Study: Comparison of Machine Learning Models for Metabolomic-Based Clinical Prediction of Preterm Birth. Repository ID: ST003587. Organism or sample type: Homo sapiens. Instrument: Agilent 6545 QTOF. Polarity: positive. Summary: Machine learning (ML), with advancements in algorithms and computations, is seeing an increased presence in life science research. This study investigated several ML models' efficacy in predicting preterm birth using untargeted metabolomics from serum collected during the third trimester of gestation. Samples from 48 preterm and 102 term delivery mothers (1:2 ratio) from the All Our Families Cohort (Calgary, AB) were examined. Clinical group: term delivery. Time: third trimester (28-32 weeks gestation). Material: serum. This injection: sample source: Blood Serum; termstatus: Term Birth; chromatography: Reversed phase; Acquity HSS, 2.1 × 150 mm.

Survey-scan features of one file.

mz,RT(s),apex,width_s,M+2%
142.056,416,1.8e3,4,-
112.036,416,1.5e3,3,-
287.080,416,1.2e3,4,-
465.176,416,8.1e2,3,-
298.073,416,7.1e2,3,-
205.084,416,6.4e2,4,-
212.019,416,3.6e3,4,11
326.051,416,8.4e2,5,-
471.193,416,7.8e2,3,-
202.120,416,6.4e2,4,-
339.140,416,5.4e2,7,-
113.963,416,1.1e3,92,-
244.190,416,1.0e3,4,-
223.094,417,3.7e3,4,-
226.180,417,1.2e3,4,-
281.135,417,5.6e2,9,-
241.119,417,2.1e3,4,-
249.145,417,1.9e3,8,-
251.161,417,1.4e3,15,-
433.239,417,6.3e2,9,-
163.038,417,5.3e2,4,-
423.198,418,1.7e3,4,-
158.153,418,1.5e3,3,-
279.038,418,2.0e3,3,-
193.120,418,9.7e2,7,-
355.208,418,8.9e2,4,-
328.247,419,1.1e3,3,-
256.130,419,9.8e2,3,-
169.086,419,6.4e2,13,-
316.247,420,1.9e3,3,-
313.161,420,1.1e3,4,-
147.030,420,7.9e2,87,-
265.103,420,1.5e3,3,-
337.161,420,6.4e2,9,-
237.109,421,1.3e3,5,-
209.151,421,1.4e3,4,-
151.148,421,5.7e2,4,-
253.140,422,2.0e3,5,-
283.150,422,1.3e3,5,-
186.149,422,1.1e3,3,-
265.140,423,1.0e3,14,-
96.960,423,6.3e2,46,-
337.197,423,6.8e2,4,-
580.373,423,5.6e2,12,-
233.114,424,2.1e3,5,-
313.197,424,1.3e3,4,-
292.152,424,1.4e3,4,-
223.130,424,6.2e2,4,-
236.162,425,9.2e2,10,-
292.189,425,7.3e2,4,-
253.104,425,2.0e3,4,-
291.119,425,9.3e2,4,-
535.343,426,1.6e3,11,-
491.316,426,1.3e3,9,-
84.959,426,1.3e3,88,-
251.124,426,1.2e3,14,-
191.164,426,7.2e2,4,-
623.396,426,2.4e3,9,-
285.203,426,8.3e2,4,-
668.425,426,6.6e2,10,-
579.369,426,2.2e3,10,-
311.181,426,1.2e3,4,-
166.075,426,7.9e2,4,-
285.129,427,7.6e2,5,-
219.099,427,6.2e2,4,-
389.733,427,8.0e2,9,-
461.270,427,5.3e2,11,-
585.269,427,2.5e3,3,-
253.177,427,2.3e3,4,-
667.422,427,2.3e3,9,-
367.218,427,1.5e3,10,-
490.297,428,2.3e3,6,-
279.119,428,7.6e2,4,-
263.125,428,2.4e3,3,-
411.245,429,2.2e3,9,-
711.448,429,1.5e3,10,-
535.286,429,7.9e2,7,-
509.270,429,6.2e2,4,-
160.957,429,5.3e2,67,-
423.198,429,1.6e3,4,-
142.041,429,9.9e2,3,-
121.528,429,5.4e2,3,-
185.057,429,5.2e2,2,-
163.075,429,3.6e3,5,-
433.259,429,2.3e3,9,-
389.232,429,2.0e3,7,-
145.064,429,1.3e3,4,-
117.069,429,8.5e2,4,-
755.474,430,1.0e3,9,-
123.080,430,7.3e2,8,-
799.500,430,5.3e2,10,-
221.153,430,7.7e2,4,-
238.104,430,6.8e2,2,-
359.137,431,2.5e3,3,-
455.271,431,2.1e3,10,-
239.163,431,1.8e3,4,-
125.096,431,1.2e3,4,-
376.126,431,1.1e3,3,-
169.594,431,1.0e3,2,-
329.103,431,9.8e2,4,-
433.759,431,9.7e2,9,-
404.125,431,6.8e2,5,-
243.135,431,5.7e2,6,-
227.059,431,3.2e3,4,-
263.161,431,2.5e3,5,-
382.143,431,2.4e3,5,-
320.182,431,1.7e3,4,-
158.153,431,1.7e3,4,-
171.101,431,1.5e3,4,-
328.096,431,1.3e3,3,-
203.094,431,1.1e3,3,-
398.108,431,9.9e2,4,-
615.307,431,7.6e2,2,-
369.122,431,7.2e2,4,-
185.569,431,6.5e2,4,-
602.272,431,5.9e2,2,-
292.211,431,5.6e2,4,-
609.290,431,7.5e2,3,-
301.198,432,1.5e3,9,-
381.118,432,5.5e2,4,-
626.352,432,5.6e2,5,-
373.218,432,3.0e3,6,-
277.119,433,2.3e3,3,-
477.285,433,1.7e3,9,-
315.133,433,7.0e2,4,-
380.278,433,6.2e2,3,-
499.297,433,1.3e3,10,-
553.230,433,8.7e2,3,-
300.197,433,8.2e2,3,-
138.549,433,2.2e3,3,-
353.192,433,9.8e2,4,-
130.533,433,9.4e2,3,-
455.772,433,8.2e2,9,-
559.247,433,7.1e2,3,-
390.225,433,6.8e2,4,-
279.053,433,6.4e2,3,-
488.301,433,6.3e2,5,-
320.079,433,5.3e2,2,-
160.544,434,3.0e3,3,-
260.080,434,9.0e2,3,-
241.107,434,8.9e2,4,-
325.058,434,7.3e2,3,-
263.088,434,3.4e3,3,-
285.070,434,2.5e3,4,-
285.166,434,9.3e2,6,-
499.799,434,6.7e2,12,-
478.351,434,1.1e3,3,-
266.145,435,2.6e3,3,-
521.312,435,1.1e3,9,-
497.204,435,9.7e2,3,-
543.323,435,9.3e2,8,-
565.336,435,6.0e2,8,-
249.107,435,2.9e3,4,-
358.181,435,1.6e3,2,-
330.263,435,1.5e3,3,-
339.177,435,1.2e3,4,-
217.119,435,1.1e3,5,-
313.096,435,9.9e2,4,-
219.159,435,3.7e3,3,-
241.140,435,3.2e3,5,-
131.001,435,3.2e3,5,-
320.100,435,2.3e3,4,-
109.101,435,8.9e2,5,-
521.262,435,6.3e2,3,-
361.161,435,6.2e2,5,-
375.219,435,6.1e2,3,-
127.112,436,2.5e3,4,-
347.208,436,2.4e3,3,-
309.166,436,1.8e3,6,-
172.028,436,1.5e3,5,-
170.083,436,1.4e3,4,-
150.072,436,1.3e3,5,-
188.000,436,9.2e2,4,-
239.129,436,7.9e2,5,-
313.197,436,6.3e2,4,-
291.156,436,1.6e3,8,-
57.069,436,9.2e2,4,-
466.326,436,7.7e2,3,-
446.279,436,5.3e2,7,-
345.223,436,2.2e3,7,-
469.239,436,5.8e2,4,-
209.114,437,1.6e3,4,-
327.140,437,1.3e3,6,-
175.080,437,7.1e2,5,-
208.169,437,5.8e2,4,-
445.276,437,2.4e3,6,-
381.129,437,6.3e2,3,-
283.150,437,5.9e2,7,-
265.177,438,2.6e3,9,-
219.173,438,7.1e2,3,-
321.165,438,6.4e2,10,-
267.155,438,8.6e2,12,-
325.161,438,7.0e2,6,-
389.249,439,3.7e3,9,-
433.275,439,2.5e3,10,-
247.130,439,1.1e3,4,-
186.956,439,8.4e2,7,-
465.244,439,6.2e2,3,-
91.007,440,5.6e2,35,-
90.507,440,2.3e3,56,-
